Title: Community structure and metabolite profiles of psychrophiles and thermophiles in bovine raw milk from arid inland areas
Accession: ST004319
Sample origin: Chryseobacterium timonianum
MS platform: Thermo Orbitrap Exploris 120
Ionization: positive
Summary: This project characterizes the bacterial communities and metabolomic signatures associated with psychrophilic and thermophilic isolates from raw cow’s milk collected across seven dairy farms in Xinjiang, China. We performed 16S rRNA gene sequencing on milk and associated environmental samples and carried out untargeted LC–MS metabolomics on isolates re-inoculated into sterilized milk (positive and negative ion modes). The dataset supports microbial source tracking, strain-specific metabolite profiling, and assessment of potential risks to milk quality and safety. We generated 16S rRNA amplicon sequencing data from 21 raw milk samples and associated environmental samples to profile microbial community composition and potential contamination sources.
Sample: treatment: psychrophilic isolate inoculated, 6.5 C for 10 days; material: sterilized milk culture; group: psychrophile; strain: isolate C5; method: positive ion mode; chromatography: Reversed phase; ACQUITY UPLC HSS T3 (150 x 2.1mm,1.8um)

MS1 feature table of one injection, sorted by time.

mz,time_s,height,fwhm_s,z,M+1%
628.501,439,2.1e5,9,-,-
832.243,439,2.1e5,10,-,-
299.259,439,2.1e5,12,-,-
545.404,439,1.8e5,5,-,-
687.502,439,1.7e5,2,-,-
865.007,439,3.4e5,6,-,-
621.712,439,2.4e5,3,-,-
122.097,439,2.4e5,4,-,-
427.322,439,3.1e5,2,-,-
840.007,439,2.1e5,9,-,-
691.511,439,2.0e5,1,-,-
858.217,439,1.7e5,3,-,-
845.007,440,2.6e5,3,-,-
974.188,440,2.3e5,3,-,-
934.571,440,2.0e5,5,-,-
617.935,440,4.0e5,8,2,75
451.364,440,3.6e5,3,-,-
967.202,440,3.2e5,5,-,-
840.408,440,2.7e5,3,-,-
782.358,440,2.7e5,2,-,-
494.567,440,2.6e5,2,-,-
696.468,440,2.6e5,10,-,-
817.384,440,2.4e5,3,-,-
798.320,440,2.4e5,5,-,-
514.423,440,2.3e5,1,-,-
594.684,440,2.3e5,4,-,-
647.458,440,2.1e5,3,-,-
634.929,440,1.7e5,3,-,-
843.413,440,3.9e5,5,-,-
862.625,440,2.6e5,2,-,-
746.578,440,2.6e5,3,-,-
970.959,440,2.4e5,3,2,173
782.165,440,2.3e5,4,-,-
878.699,440,2.2e5,6,-,-
382.442,440,2.0e5,5,-,-
968.442,440,1.9e5,3,-,-
783.572,440,1.8e5,2,-,-
612.916,440,1.7e5,3,-,-
408.369,441,4.3e5,3,-,-
452.395,441,4.2e5,3,-,-
853.799,441,3.9e5,5,-,-
729.990,441,2.6e5,5,-,-
631.442,441,2.5e5,2,-,-
607.962,441,2.5e5,5,-,-
593.443,441,2.4e5,3,-,-
663.529,441,2.3e5,7,-,-
584.474,441,2.1e5,7,-,-
685.514,441,1.9e5,5,-,-
831.544,441,1.7e5,3,-,-
860.610,441,3.6e5,10,-,-
702.517,441,3.3e5,8,2,100
841.601,441,3.3e5,2,-,-
816.590,441,3.1e5,3,-,-
414.292,441,2.8e5,8,-,-
364.343,441,2.8e5,3,-,-
972.198,441,2.2e5,5,-,-
829.190,441,2.2e5,3,-,-
609.460,441,2.0e5,1,-,-
777.961,441,1.6e5,3,-,-
959.689,441,3.6e5,3,1,62
800.560,441,2.3e5,4,-,-
163.991,441,2.3e5,4,-,-
855.022,441,1.8e5,3,-,-
561.323,441,2.7e5,9,-,-
541.416,441,2.7e5,8,-,-
764.612,441,2.6e5,18,-,-
301.294,441,2.0e5,3,-,-
275.259,441,1.8e5,2,-,-
124.093,442,1.8e5,4,-,-
971.209,442,3.8e5,6,-,-
691.369,442,3.8e5,11,-,-
973.938,442,2.5e5,6,-,-
729.486,442,2.4e5,4,-,-
794.564,442,2.3e5,2,-,-
633.454,442,1.7e5,2,-,-
858.627,443,3.2e5,12,-,-
862.625,443,2.7e5,2,-,-
665.522,443,2.1e5,3,-,-
656.441,443,1.8e5,4,-,-
880.750,443,1.7e5,3,-,-
118.528,443,1.7e5,3,-,-
294.280,443,1.6e5,2,-,-
595.922,443,2.7e5,5,-,-
816.792,443,2.2e5,4,-,-
781.564,443,3.5e5,3,-,-
778.562,443,3.3e5,11,-,-
493.260,443,3.0e5,3,-,-
856.212,443,2.9e5,4,-,-
750.516,443,2.8e5,1,-,-
828.199,443,2.4e5,3,-,-
462.432,443,2.3e5,3,-,-
111.522,443,1.8e5,4,-,-
621.712,443,1.8e5,2,-,-
297.241,443,1.7e5,3,-,-
406.330,443,1.7e5,3,-,-
844.014,443,2.9e5,7,-,-
746.577,443,2.5e5,1,-,-
230.141,443,2.1e5,3,-,-
870.565,444,2.0e5,17,-,-
434.473,444,2.2e5,3,-,-
750.016,444,2.1e5,1,-,-
668.621,444,1.9e5,3,-,-
427.247,445,3.5e5,3,-,-
539.368,445,3.2e5,24,-,-
798.571,445,3.5e5,2,-,-
633.420,445,3.4e5,8,-,-
799.560,445,2.4e5,4,-,-
663.398,445,2.1e5,3,-,-
971.961,445,1.9e5,5,-,-
971.606,445,1.6e5,2,-,-
850.024,445,3.1e5,4,-,-
647.457,445,1.9e5,2,-,-
628.465,445,3.1e5,9,-,-
682.365,445,3.0e5,2,-,-
841.600,445,2.6e5,5,-,-
122.097,445,2.2e5,3,-,-
709.411,445,2.1e5,4,-,-
124.093,445,1.9e5,3,-,-
443.299,445,1.8e5,4,-,-
629.975,445,1.7e5,1,-,-
502.345,446,3.1e5,8,-,-
607.423,446,2.1e5,3,-,-
629.406,446,4.0e5,4,-,-
856.016,446,2.6e5,2,-,-
845.006,446,2.4e5,3,-,-
495.816,446,2.3e5,5,-,-
406.331,446,1.7e5,1,-,-
783.547,446,2.7e5,4,-,-
853.997,446,2.7e5,5,-,-
612.917,446,2.6e5,4,-,-
495.343,446,2.0e5,2,-,-
771.037,446,1.7e5,3,-,-
781.564,447,3.4e5,3,-,-
783.156,447,2.6e5,4,-,-
845.597,447,2.1e5,4,-,-
439.358,447,1.4e5,3,-,-
630.175,447,1.9e5,2,-,-
213.114,447,1.8e5,4,-,-
963.586,447,1.3e5,1,-,-
840.208,447,3.3e5,3,-,-
813.184,447,1.6e5,3,-,-
454.339,447,1.5e5,3,-,-
103.076,448,2.9e5,2,-,-
